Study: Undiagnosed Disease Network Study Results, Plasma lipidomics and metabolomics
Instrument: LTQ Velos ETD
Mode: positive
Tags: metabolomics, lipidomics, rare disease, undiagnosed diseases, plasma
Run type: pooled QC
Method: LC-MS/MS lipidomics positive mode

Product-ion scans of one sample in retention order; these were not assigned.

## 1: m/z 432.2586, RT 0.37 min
strong (>30%): 415.2104
medium (5-30%): 113.0392 381.3098 397.1704 414.2612
weak (<5%): 157.0679 302.2578

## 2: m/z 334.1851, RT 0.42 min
strong (>30%): 97.0819 316.2649 317.1633
medium (5-30%): 99.1096 101.1314 109.1382 113.1138 115.1275 149.0265 157.1330 167.0461 169.1382 171.1481 215.2052 267.2076 271.1144 274.1614 299.0103

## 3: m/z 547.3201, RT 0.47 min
strong (>30%): 417.3038 487.2675 512.2902 528.8297 529.4985 530.3336
medium (5-30%): 287.2502 341.2582 357.2104 359.0820 403.2923 427.2195 449.2165 459.2650 485.4580 489.5521 503.3897 511.3362

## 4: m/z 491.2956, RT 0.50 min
strong (>30%): 362.3231 474.5672 475.3207
medium (5-30%): 111.1116 113.0774 123.0845 125.1045 157.0774 248.2111 301.2868 415.2386 425.4325 432.1641 434.2716 441.2623 456.4885 457.3227 473.4065

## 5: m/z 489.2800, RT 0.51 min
strong (>30%): 359.3019 471.2868 472.2464 480.8618
medium (5-30%): 195.2363 273.2252 283.2295 285.1153 315.1566 357.1866 369.1736 401.2793 415.3617 429.2484 431.3159 444.3827 445.3155 454.3320

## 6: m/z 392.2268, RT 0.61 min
strong (>30%): 113.0955 374.2551 375.1688
medium (5-30%): 97.0946 99.0351 109.0987 111.1439 115.0431 123.0697 127.1279 149.0859 157.0376 171.1892 262.2287 279.1951 329.1577 341.2604 357.2474

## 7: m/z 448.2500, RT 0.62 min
strong (>30%): 430.4469 431.2096 448.2472
medium (5-30%): 97.0499 99.0843 109.0939 113.0496 115.0742 123.0849 141.0425 157.0199 169.0434 187.0413 204.1597 318.1773 371.1524 381.0707 413.2422

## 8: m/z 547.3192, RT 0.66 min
strong (>30%): 417.2024 512.2943 528.5540 529.4650 530.4255
medium (5-30%): 303.1601 427.2397 431.2676 433.2206 449.0386 459.1567 470.4011 473.3391 487.3367 489.1259 501.3333 503.3891 511.2849

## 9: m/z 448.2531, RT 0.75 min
strong (>30%): 318.2307 413.2316 430.4281 431.2176
medium (5-30%): 97.0420 99.1315 111.0470 112.9981 115.0085 123.0409 125.0001 141.1404 157.1102 169.0559 187.1189 204.1269 371.1845 385.1731

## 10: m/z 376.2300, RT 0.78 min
strong (>30%): 157.0196 359.1643
medium (5-30%): 97.0822 99.0624 113.0710 299.1028 313.1303 341.1727 358.3201
weak (<5%): 109.0854 115.1143 123.0245 141.0493 169.0533

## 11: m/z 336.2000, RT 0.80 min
strong (>30%): 318.2330 319.2513
medium (5-30%): 97.1184 99.0621 123.1625 131.0793 157.1776 204.2274 222.2056 248.2404 262.3090 276.0897 278.1902 290.2493 300.2701 301.2014 308.1652
weak (<5%): 292.3021

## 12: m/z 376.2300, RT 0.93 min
strong (>30%): 99.0743 157.0491 341.1966 359.2069
medium (5-30%): 97.0879 113.1533 115.0723 123.1377 125.1629 141.0672 169.1210 171.0461 299.2387 316.2755 358.3198
weak (<5%): 101.0592 313.2564

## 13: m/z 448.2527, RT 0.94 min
strong (>30%): 318.1915 413.1580 430.4595 431.2082
medium (5-30%): 97.0695 99.0326 109.1051 113.0111 115.0593 123.0539 141.0591 157.0735 169.1511 187.1000 204.2002 371.1931 381.2029 429.4944

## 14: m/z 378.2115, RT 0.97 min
strong (>30%): 99.0952 101.0879 115.0359 123.0961 157.0214 248.1681 360.1254 361.1276
medium (5-30%): 85.0344 95.1187 111.0867 113.1239 124.9813 141.1415 154.9133 318.2174 320.2420 343.1283

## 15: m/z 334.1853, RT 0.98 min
strong (>30%): 316.1745 317.2301
medium (5-30%): 99.1080 101.0608 109.1337 113.0480 115.1549 123.0411 139.1433 149.1021 157.1685 167.1130 169.0454 171.2199 187.1960 215.1529 274.3325 299.1109

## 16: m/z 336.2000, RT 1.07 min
strong (>30%): 318.2079 319.2057
medium (5-30%): 99.0857 113.0586 115.0999 123.1119 125.1390 138.0501 189.2275 222.1514 236.1303 248.2910 274.2447 276.2075 278.2892 294.2539 300.2620 301.2055

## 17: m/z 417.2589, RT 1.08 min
strong (>30%): 399.2728 400.1945
medium (5-30%): 227.0202 247.1980 255.1562 269.1769 287.0026 297.0741 319.1349 329.2592 355.2979 357.1106 359.1945 372.4155 373.3388 375.2602 381.2743 382.2155

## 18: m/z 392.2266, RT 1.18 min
strong (>30%): 357.2117 374.3120 375.1834
medium (5-30%): 95.1135 97.0896 99.0077 101.1023 111.1065 113.1211 115.1347 123.1255 127.1250 157.0593 262.2593 329.1514 332.2432 341.2505 373.4330

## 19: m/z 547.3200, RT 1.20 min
strong (>30%): 417.3467 512.3640 528.7233 529.4127 530.3076
medium (5-30%): 211.0445 343.1958 374.2118 427.2592 431.1199 449.0846 459.2672 471.3245 473.3512 487.1577 489.2211 503.2954 511.4474

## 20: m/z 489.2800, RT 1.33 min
strong (>30%): 471.2680 472.3042 480.7956
medium (5-30%): 211.1582 255.1305 299.2705 359.3084 369.1852 389.3324 391.1146 401.3314 415.3584 428.8842 431.2988 443.3540 445.1228 453.3478 454.2672

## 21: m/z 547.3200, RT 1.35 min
strong (>30%): 417.2500 512.3218 529.1434 530.2437
medium (5-30%): 357.1837 415.0964 416.4032 427.2399 449.2230 459.2649 470.3219 471.3372 487.2657 488.8052 489.4709 503.3882 511.3076 538.6213

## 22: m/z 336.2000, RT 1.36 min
strong (>30%): 318.2013 319.2549
medium (5-30%): 97.1165 99.0509 101.1123 111.1391 113.1396 115.0493 123.1296 134.1001 139.0923 206.2284 222.1717 276.2012 278.2188 285.1882 300.3038 301.1830

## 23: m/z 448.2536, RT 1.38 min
strong (>30%): 169.0634 318.2211 430.4279 431.3034
medium (5-30%): 97.0353 99.0602 109.0446 111.0390 113.0979 115.1208 123.0483 141.1344 156.9894 187.0931 204.1331 371.2464 397.2729 413.3060

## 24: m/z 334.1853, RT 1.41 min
strong (>30%): 97.0302 101.1395 169.2027 316.2175 317.1608
medium (5-30%): 99.0858 113.1145 115.1208 123.0461 139.0873 141.0116 149.1441 157.1394 167.1224 171.0295 215.1658 274.1320 299.0308

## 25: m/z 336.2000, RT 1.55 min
strong (>30%): 318.2588 319.1336
medium (5-30%): 99.1349 101.1164 113.1529 123.1498 131.1037 138.1578 157.1344 208.9760 222.2050 248.2475 262.2175 273.1659 278.2273 290.2769 300.2319 301.1346

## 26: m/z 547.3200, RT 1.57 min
strong (>30%): 417.2702 489.2859 512.2811 528.6906 529.4238 530.2454
medium (5-30%): 283.1504 374.3801 415.2406 443.3504 447.3437 449.0654 459.3280 485.3569 487.3512 503.4631 511.4094 538.8747

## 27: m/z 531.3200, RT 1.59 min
strong (>30%): 401.2957 473.3079 496.3868 513.2534 514.3400
medium (5-30%): 209.0984 213.1062 341.1801 399.1735 411.2708 427.0870 433.1133 443.2509 455.3452 457.2519 471.1377 485.2340 495.1908

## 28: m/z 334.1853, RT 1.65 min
strong (>30%): 97.0377 115.1415 169.1771 316.1616 317.1335
medium (5-30%): 99.1161 101.1277 109.0108 113.1043 131.0932 141.0415 149.1628 157.0803 167.1555 171.1336 215.0339 274.2690 299.1584

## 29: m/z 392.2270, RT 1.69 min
strong (>30%): 357.2792 374.2679 375.1604
medium (5-30%): 97.0729 101.0908 111.1148 113.0452 115.0983 123.1545 127.1674 149.0948 157.0745 262.1475 280.1735 304.1964 315.1889 329.2934 341.3154

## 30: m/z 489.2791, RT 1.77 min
strong (>30%): 471.2801 472.2992 480.8975
medium (5-30%): 271.1754 297.2278 301.1841 345.3167 359.2662 369.1586 385.2824 391.2426 401.2798 412.3658 429.0703 431.1922 443.0853 453.3895 454.2700
